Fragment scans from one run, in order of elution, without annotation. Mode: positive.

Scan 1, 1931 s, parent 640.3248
100.046	100
129.101	19
136.064	84
137.064	54
181.074	34
182.054	15
194.780	13
203.103	36
218.063	13
227.034	40
232.121	22
246.059	20
246.085	15
304.805	15
320.829	19
345.936	20
375.163	17
394.729	15
409.384	58
480.795	42
504.202	18
563.356	20

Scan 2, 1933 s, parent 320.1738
100.049	89
101.047	16
102.090	22
111.040	51
112.966	38
118.044	22
128.943	18
131.004	46
132.964	20
133.887	30
142.909	46
156.962	48
160.957	22
170.909	100
172.939	27
176.984	39
177.057	35
178.946	62
180.032	31
186.062	42
189.058	38
243.063	22

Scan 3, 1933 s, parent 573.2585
129.102	5
225.102	1
233.107	1
253.101	3
271.114	4
295.152	2
299.877	2
305.118	2
307.036	2
325.126	2
343.143	27
343.918	1
344.145	10
345.137	2
379.235	1
386.849	2
461.069	2
501.230	18
502.249	3
519.940	1
522.362	3
573.258	100

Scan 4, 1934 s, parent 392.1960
100.050	100
110.105	38
112.033	70
112.997	16
173.861	40
180.890	10
186.946	20
215.866	36
232.129	17
239.993	27
243.991	10
262.892	36
270.713	10
280.854	35
286.772	11
289.104	42
290.826	9
291.824	9
299.143	55
316.152	12
335.874	23
337.999	8

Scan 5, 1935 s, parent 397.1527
101.063	16
110.069	28
114.096	41
121.958	35
137.098	100
145.093	23
147.072	11
164.064	20
182.962	46
185.008	23
185.093	42
213.128	28
220.933	24
232.873	24
232.899	12
232.970	13
245.935	20
249.792	12
262.896	93
274.972	27
331.971	11
337.137	21

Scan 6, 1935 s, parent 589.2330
140.064	44
154.982	45
169.018	19
182.963	50
184.997	23
188.913	68
198.121	20
255.117	41
289.131	51
294.850	38
327.161	38
343.194	53
361.886	100
383.984	42
406.732	35
436.803	25
445.175	29
462.831	20
514.251	35
517.067	38
519.240	50
571.227	25

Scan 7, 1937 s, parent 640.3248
100.048	100
101.057	19
125.013	11
125.057	5
133.094	7
197.910	4
201.102	22
213.105	7
221.095	14
274.920	8
285.885	9
295.166	26
325.143	13
410.174	12
444.390	4
456.906	13
501.074	5
560.042	5
563.365	5
579.773	5
595.472	7
635.955	7

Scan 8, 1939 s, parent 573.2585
181.042	3
213.162	2
226.121	3
237.121	2
253.101	3
271.114	9
325.127	6
326.123	3
339.963	2
343.137	30
344.134	4
345.064	2
345.146	3
346.983	1
389.155	2
413.181	3
485.218	1
501.229	8
502.243	5
502.582	2
503.230	1
573.257	100

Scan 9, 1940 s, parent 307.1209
118.038	9
128.952	16
132.961	12
133.068	24
143.052	6
146.035	28
146.905	15
147.040	8
149.926	13
157.025	5
160.056	8
161.058	54
168.926	6
174.033	13
184.921	6
189.050	10
202.028	86
202.913	10
203.037	6
217.051	100
218.060	12
219.056	9

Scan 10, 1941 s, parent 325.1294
102.963	41
105.069	100
106.001	18
109.064	69
126.878	51
134.966	63
137.092	14
145.961	12
159.071	15
162.928	19
169.871	80
172.103	13
182.105	23
194.069	36
196.957	67
200.925	28
202.900	81
204.979	26
208.924	87
209.986	28
246.869	13
307.300	13

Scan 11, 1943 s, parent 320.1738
100.046	100
101.047	14
105.073	17
113.874	16
119.014	24
126.005	14
130.955	11
140.959	42
148.843	14
158.962	11
160.949	18
169.936	9
171.064	22
177.019	10
177.057	11
177.221	9
200.944	16
201.889	15
201.954	6
202.901	51
220.916	19
228.037	13

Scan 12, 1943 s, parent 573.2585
123.044	3
133.082	2
181.077	2
238.962	2
271.126	6
272.118	2
279.167	4
325.123	3
342.161	2
343.140	34
343.671	1
343.863	3
344.146	5
345.151	1
367.803	3
426.870	2
437.752	2
483.088	2
485.216	2
501.235	14
502.249	4
573.256	100

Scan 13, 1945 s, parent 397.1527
123.078	100
130.158	31
130.957	39
130.990	14
138.961	94
139.077	73
142.937	31
143.917	23
160.964	26
182.961	47
202.898	44
219.012	18
220.914	48
230.917	20
232.907	55
233.873	30
252.921	58
256.204	26
257.092	15
262.878	48
296.998	11
323.067	28

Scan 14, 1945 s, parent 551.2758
100.048	52
145.048	83
198.233	10
235.024	100
239.918	31
242.145	44
255.066	29
273.878	30
283.142	64
295.886	12
308.854	13
311.150	13
340.830	33
343.114	31
346.868	41
349.120	18
361.329	30
364.755	17
367.910	11
368.145	28
402.933	17
410.829	16

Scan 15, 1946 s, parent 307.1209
102.997	11
115.055	19
117.051	8
118.043	12
122.947	8
123.079	11
128.943	16
133.064	23
134.006	21
145.065	12
146.039	59
152.958	11
160.052	21
161.060	38
162.062	8
174.027	37
189.057	42
191.056	22
202.028	46
202.921	9
214.059	25
217.050	100

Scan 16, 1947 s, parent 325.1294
105.072	37
122.963	24
126.979	22
128.877	35
132.966	25
134.966	40
140.902	31
142.942	16
160.906	13
168.981	27
170.864	21
176.884	13
178.955	20
178.987	16
193.886	21
195.056	76
202.906	36
202.975	100
220.911	20
244.870	32
264.883	27
298.826	17

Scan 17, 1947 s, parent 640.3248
100.047	100
101.049	12
125.057	16
136.063	100
141.045	56
143.071	44
150.060	29
216.147	7
221.116	38
237.144	13
251.088	32
278.149	9
281.059	12
284.140	16
436.820	22
459.060	15
467.753	13
488.713	10
495.244	30
495.713	11
509.285	10
558.873	11

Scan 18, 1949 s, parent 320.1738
100.046	100
101.055	51
101.950	19
109.028	18
112.965	64
119.052	61
123.027	25
125.062	53
126.062	13
127.978	21
130.951	21
140.947	23
143.085	11
145.012	26
146.067	14
156.955	22
187.006	25
198.928	19
199.108	11
199.890	13
200.935	12
226.979	12

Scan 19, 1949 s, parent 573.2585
142.158	3
197.079	1
199.075	1
239.909	1
271.110	4
289.129	3
325.125	3
343.141	22
343.676	2
344.144	9
378.830	2
413.170	3
417.143	2
423.825	1
429.221	2
438.870	1
485.200	5
486.181	2
487.217	1
501.239	10
502.221	3
573.257	100

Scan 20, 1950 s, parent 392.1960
100.045	91
101.050	39
107.082	63
109.101	17
112.082	100
116.944	34
117.919	24
123.049	22
123.076	22
136.060	51
141.022	48
158.954	77
173.099	39
177.070	56
177.923	64
202.023	44
202.088	32
208.906	19
214.083	24
217.889	38
262.904	29
314.906	63

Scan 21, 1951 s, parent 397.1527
107.088	62
127.072	25
133.104	15
133.123	9
140.923	27
140.983	76
144.944	7
161.104	34
172.855	10
184.963	48
188.840	51
201.902	25
202.910	14
213.105	9
217.049	100
236.908	23
254.836	11
258.157	8
272.107	25
292.849	23
308.129	16
366.229	12

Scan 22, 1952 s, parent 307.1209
100.966	12
118.044	14
119.039	12
119.081	13
129.034	16
133.998	15
134.065	10
135.009	10
135.038	9
142.945	18
146.038	23
153.049	14
157.070	11
161.061	31
162.056	9
174.030	22
186.065	10
189.058	30
191.056	14
202.022	36
215.103	12
217.052	100

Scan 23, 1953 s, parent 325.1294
101.023	15
115.022	19
116.991	100
123.042	27
123.083	95
123.140	13
132.977	43
133.101	50
139.916	40
147.079	41
150.964	75
154.904	56
171.870	45
172.093	45
172.864	26
173.078	15
176.076	76
188.901	52
202.914	88
236.079	26
237.791	33
302.873	23

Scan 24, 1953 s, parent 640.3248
100.045	37
101.046	100
117.050	36
123.038	21
136.077	61
157.081	16
235.118	56
244.036	87
295.192	14
325.117	18
337.110	36
339.116	21
343.148	20
348.090	16
386.888	21
405.095	21
470.798	16
500.077	23
501.206	73
518.908	22
545.065	23
580.376	17

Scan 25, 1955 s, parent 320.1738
100.047	100
101.047	26
101.948	23
122.948	38
123.079	20
128.912	45
131.082	13
132.922	21
132.967	21
140.962	29
145.070	38
148.835	18
148.903	20
151.041	51
157.036	17
160.994	23
184.936	14
202.903	35
202.937	14
211.818	17
246.877	35
280.897	19

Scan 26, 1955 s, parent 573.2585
107.088	2
151.035	2
243.852	2
248.955	2
271.118	4
324.909	1
325.124	3
342.852	2
343.139	35
344.142	15
348.924	3
383.169	2
385.185	1
387.224	2
431.190	2
458.248	4
485.191	3
501.229	12
501.918	1
502.243	5
503.935	2
573.257	100

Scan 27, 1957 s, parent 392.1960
100.048	67
109.969	53
119.081	60
120.092	26
123.122	64
145.097	34
167.067	100
173.869	17
179.037	40
179.870	30
198.876	85
198.912	15
225.125	54
233.818	16
234.120	21
235.828	34
258.869	37
259.900	21
265.902	28
292.105	20
317.152	24
337.152	39

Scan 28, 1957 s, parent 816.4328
100.049	100
103.116	9
143.068	16
144.078	14
207.117	6
253.173	18
257.117	9
257.151	4
296.195	4
343.091	14
347.154	36
365.196	11
369.165	11
441.376	5
514.773	16
569.684	10
571.791	16
601.191	6
615.046	5
617.002	5
629.358	5
760.343	5

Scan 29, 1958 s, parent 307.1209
105.069	11
118.044	14
133.064	20
134.000	9
143.918	13
144.916	9
146.037	46
148.044	9
161.063	100
162.067	11
174.029	14
184.905	16
186.905	9
189.056	17
190.062	18
202.027	57
203.023	9
203.079	9
203.885	11
217.051	72
218.062	17
251.081	13

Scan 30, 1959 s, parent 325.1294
115.954	33
127.877	20
128.938	16
137.141	12
138.963	26
142.940	29
144.940	25
154.981	10
156.958	41
171.082	14
171.861	11
176.966	20
180.942	12
191.879	30
196.969	16
202.907	100
204.930	13
208.952	23
220.921	47
221.087	11
232.874	23
266.902	57

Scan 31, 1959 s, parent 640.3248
100.049	100
105.861	17
117.060	26
138.066	16
144.072	25
159.035	28
164.074	20
183.162	12
278.990	43
289.803	9
330.916	8
365.184	28
391.209	30
448.311	10
462.830	28
468.807	9
474.182	9
498.522	12
508.013	11
559.181	10
573.570	20
610.961	31

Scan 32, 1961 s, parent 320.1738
100.049	100
100.122	7
101.018	14
102.966	28
115.973	14
123.987	14
125.057	34
133.069	22
140.964	19
141.096	12
142.914	12
145.103	19
157.921	14
167.001	49
171.069	14
176.949	17
177.060	9
181.914	15
196.965	14
198.947	7
202.908	21
216.048	11

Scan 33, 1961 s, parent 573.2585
137.059	3
200.087	2
209.075	2
214.961	4
253.103	2
271.129	3
272.127	1
272.908	3
286.915	1
343.138	18
344.137	3
346.821	3
363.846	2
388.784	3
413.178	2
429.213	1
434.839	1
458.204	2
501.232	12
502.244	2
504.225	1
573.258	100

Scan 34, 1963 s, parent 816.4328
100.048	100
101.048	21
129.098	5
143.072	55
161.089	13
177.079	11
185.171	9
197.090	9
206.949	7
216.077	5
249.135	7
347.177	7
374.110	5
401.119	4
436.127	8
485.133	10
507.050	4
561.891	7
563.195	5
565.705	10
636.199	4
697.727	4

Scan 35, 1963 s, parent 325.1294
108.962	88
120.059	21
125.063	13
125.940	65
130.075	19
136.923	60
140.883	10
142.970	18
143.083	20
148.927	62
170.871	44
171.863	76
172.858	58
181.018	23
184.901	13
202.914	100
203.071	11
204.818	53
220.920	57
238.279	12
248.865	11
267.092	32

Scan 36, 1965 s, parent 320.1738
100.048	100
101.051	9
102.951	37
112.960	26
113.060	14
122.960	32
130.956	12
140.959	49
143.920	21
144.007	24
145.063	9
151.067	9
151.111	20
160.974	24
174.107	18
175.159	33
179.052	14
196.953	8
202.908	30
204.916	33
219.984	12
224.894	23

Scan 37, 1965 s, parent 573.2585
139.037	2
140.923	3
144.112	2
211.097	3
247.077	1
253.116	2
266.128	2
271.122	8
332.914	3
343.138	24
343.892	1
344.142	14
401.955	2
413.169	3
423.844	3
457.215	2
485.205	3
486.204	2
501.233	7
502.230	3
503.446	2
573.260	100

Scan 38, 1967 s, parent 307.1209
103.054	19
105.067	26
113.046	17
118.045	42
133.068	63
134.002	41
135.069	18
135.889	14
143.052	18
145.032	14
146.041	46
161.060	80
174.033	85
179.870	14
188.049	16
189.056	22
190.063	19
202.029	70
203.021	49
215.060	14
217.053	100
229.053	26

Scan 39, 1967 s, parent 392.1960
100.044	100
113.952	23
131.130	9
149.023	72
164.865	18
173.112	11
184.957	58
196.852	20
198.953	78
202.939	51
227.999	22
230.980	26
232.864	30
233.938	16
244.885	13
258.013	9
262.884	19
279.149	19
281.914	11
297.135	15
355.425	9
379.433	14

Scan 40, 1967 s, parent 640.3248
100.049	100
101.048	16
111.042	29
120.080	12
131.086	8
136.061	12
137.134	5
174.123	8
185.123	4
215.098	8
217.104	8
242.189	22
270.151	29
380.288	8
387.825	6
392.249	5
449.023	7
507.723	10
561.342	10
571.046	6
610.221	4
627.791	4

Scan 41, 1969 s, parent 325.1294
100.967	14
104.958	14
105.068	28
106.918	11
108.078	28
109.059	34
114.936	11
127.882	56
128.871	18
128.966	48
138.966	53
140.914	16
155.890	12
170.869	18
171.861	33
176.883	22
183.970	23
185.022	14
193.014	15
199.032	19
202.911	100
264.878	36

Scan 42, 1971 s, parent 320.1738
100.047	32
101.949	73
104.956	78
107.089	52
109.027	38
112.967	28
124.127	23
126.059	100
140.965	42
148.832	37
149.061	28
150.024	44
158.919	56
159.026	29
163.915	42
172.971	23
188.932	32
202.907	73
203.026	26
204.929	37
220.923	57
237.981	31

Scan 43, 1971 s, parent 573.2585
101.055	2
161.089	2
187.135	4
197.072	2
253.110	2
256.124	2
271.119	4
271.217	1
272.125	4
276.106	2
325.162	3
343.140	31
343.699	2
344.141	4
379.799	3
383.210	2
419.188	2
485.209	2
501.231	13
502.245	2
503.243	2
573.258	100

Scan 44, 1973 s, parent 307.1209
105.069	12
115.986	22
118.038	18
128.061	14
128.954	27
133.066	33
144.921	13
146.037	43
160.921	14
161.061	78
162.069	13
162.933	11
174.031	25
186.912	26
189.053	21
202.027	52
204.026	22
204.907	12
214.031	36
217.051	100
218.056	37
229.049	11

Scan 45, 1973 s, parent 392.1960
100.050	100
100.956	16
110.959	29
123.097	50
129.022	38
133.087	40
146.038	28
147.077	18
151.916	37
162.918	31
172.870	26
182.924	20
193.097	13
198.934	39
203.922	12
210.956	15
217.046	28
234.054	12
242.924	26
249.868	36
250.951	31
333.217	18

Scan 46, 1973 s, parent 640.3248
100.048	100
100.127	9
116.068	39
118.081	7
122.104	26
128.080	15
136.063	75
191.074	17
196.132	10
199.087	38
201.115	16
227.117	7
228.184	18
250.096	26
251.099	14
269.907	12
271.973	27
300.121	7
368.816	12
383.208	18
515.534	8
573.242	11

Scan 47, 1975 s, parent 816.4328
100.047	100
100.127	4
101.024	4
101.050	14
116.069	4
117.051	4
136.082	5
143.069	20
171.062	5
193.111	4
203.086	4
250.124	7
306.019	6
330.148	7
440.900	3
484.166	6
540.824	4
568.185	3
588.262	6
733.870	4
757.368	3
762.436	3

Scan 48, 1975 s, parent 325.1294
104.009	37
106.966	27
107.012	100
110.067	14
116.981	22
118.920	13
123.079	39
124.899	7
134.959	44
136.936	60
138.920	15
142.983	42
143.970	7
164.952	57
175.038	7
179.056	40
184.897	38
188.923	36
190.910	13
202.909	14
277.313	8
321.842	10

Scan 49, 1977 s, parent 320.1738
100.044	100
100.092	13
100.131	9
101.045	36
103.950	13
121.009	10
121.953	41
124.024	11
130.082	8
135.041	13
147.022	8
161.090	30
170.957	11
175.914	27
196.962	33
202.912	60
218.014	27
220.917	25
228.033	6
237.988	18
280.147	9
281.030	7

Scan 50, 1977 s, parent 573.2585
106.065	4
117.069	2
174.074	2
185.970	2
187.134	3
199.093	3
226.118	2
254.151	4
271.113	7
274.753	2
343.139	37
344.134	1
369.149	1
398.945	2
402.817	2
413.189	2
434.863	2
485.201	3
501.241	17
502.220	4
508.935	3
573.259	100

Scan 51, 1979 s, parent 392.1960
100.048	100
118.023	11
123.054	8
123.084	18
155.969	20
156.961	42
174.962	54
187.037	28
190.038	24
192.845	23
198.890	15
203.171	11
210.989	20
216.923	53
220.244	16
235.039	9
247.825	8
249.140	20
262.082	22
268.772	10
315.904	13
320.068	11

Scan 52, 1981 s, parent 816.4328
100.048	100
100.100	5
101.049	14
102.053	7
117.060	3
117.091	7
125.057	3
143.067	17
144.070	9
145.076	7
187.094	14
208.115	5
231.120	15
259.108	3
319.111	3
335.218	8
347.156	3
453.187	6
524.252	2
651.555	6
775.352	3
811.505	3

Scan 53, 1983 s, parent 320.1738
100.052	100
105.033	27
115.053	59
123.077	36
125.056	45
128.059	23
128.960	9
132.967	28
139.032	22
140.908	19
142.948	22
151.018	24
156.957	36
162.929	23
164.082	10
184.900	22
187.006	33
201.961	41
202.912	54
220.920	8
228.089	15
266.949	34

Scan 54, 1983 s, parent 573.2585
166.060	2
175.150	4
198.933	3
199.098	2
205.099	2
227.084	2
241.894	2
249.046	2
271.110	6
271.203	3
295.157	3
343.138	37
344.140	5
365.801	6
377.957	2
423.189	2
443.666	2
479.200	2
485.202	3
501.237	10
502.245	8
573.258	100

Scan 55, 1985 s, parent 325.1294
100.047	56
105.076	13
108.965	37
116.997	100
124.083	69
125.009	34
127.872	87
129.024	21
133.878	34
140.918	23
152.991	51
163.927	22
171.857	25
176.197	14
182.918	17
198.989	58
202.918	57
216.862	22
220.923	49
223.089	41
240.883	44
242.794	12

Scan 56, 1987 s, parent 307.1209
105.074	11
115.052	9
118.039	29
119.083	15
133.029	9
133.064	46
133.154	11
133.996	27
135.082	10
143.044	25
146.039	49
147.041	25
161.063	100
162.064	14
174.028	30
175.027	15
189.062	31
202.027	48
217.052	85
218.054	20
230.057	18
241.046	11

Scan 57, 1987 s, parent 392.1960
100.044	52
123.045	52
133.064	25
136.057	88
144.923	12
149.016	12
157.919	21
161.027	13
162.943	30
175.782	15
179.030	97
192.878	12
198.936	100
230.292	14
239.100	13
260.901	17
268.083	30
269.084	44
274.840	28
284.883	15
286.907	12
292.819	13

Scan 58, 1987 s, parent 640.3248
100.049	100
101.073	24
117.059	10
119.050	42
129.101	14
133.081	13
136.063	43
137.065	35
157.059	8
171.094	22
181.055	16
183.147	9
198.120	9
211.100	18
287.958	13
322.150	8
323.172	23
349.175	8
402.172	14
521.331	8
541.949	10
625.285	11

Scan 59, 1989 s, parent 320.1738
100.045	100
100.915	20
107.129	8
112.901	26
112.964	24
119.086	15
121.067	16
132.995	12
136.980	39
171.061	27
174.015	20
176.963	16
177.047	8
178.962	26
190.102	8
202.914	9
217.048	14
224.130	29
242.967	13
273.094	14
282.021	10
308.126	14

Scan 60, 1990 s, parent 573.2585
115.957	3
147.075	5
149.089	2
151.076	2
157.079	4
165.050	3
173.070	3
238.082	2
242.129	1
253.107	3
271.954	2
297.175	1
343.141	29
344.136	3
410.244	1
413.178	3
424.049	2
442.107	2
485.210	3
501.238	29
502.237	6
573.256	100

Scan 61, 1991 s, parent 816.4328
100.049	100
102.054	7
113.055	14
120.082	15
125.058	14
137.058	8
143.078	10
159.091	8
187.103	11
206.112	7
231.119	8
251.144	10
261.119	8
320.147	10
329.117	9
348.192	7
349.193	7
355.178	9
402.164	8
477.164	7
734.603	11
779.357	7

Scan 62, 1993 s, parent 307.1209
103.058	9
115.054	15
118.041	25
119.012	9
126.949	11
133.064	28
134.000	12
145.103	11
146.039	41
161.060	85
162.061	9
162.928	10
163.071	10
171.045	12
174.031	9
189.055	46
190.058	10
202.029	33
202.913	8
217.054	100
218.056	15
229.054	10

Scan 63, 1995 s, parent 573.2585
115.074	1
154.066	1
237.152	1
240.117	1
253.106	1
255.116	1
271.116	6
313.117	1
343.141	22
343.270	1
344.147	7
345.146	1
413.184	2
429.210	1
456.015	1
475.191	1
485.210	2
501.237	12
502.240	9
503.232	2
504.228	1
573.259	100

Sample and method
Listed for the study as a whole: Human, Rat, Mouse, Monkey
Acquired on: 6530 QTOF/MS
Time: 4 h
Material: liver microsomes
Title: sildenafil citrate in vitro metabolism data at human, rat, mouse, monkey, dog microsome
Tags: sildenafil, liver microsome, metabolite, metabolism
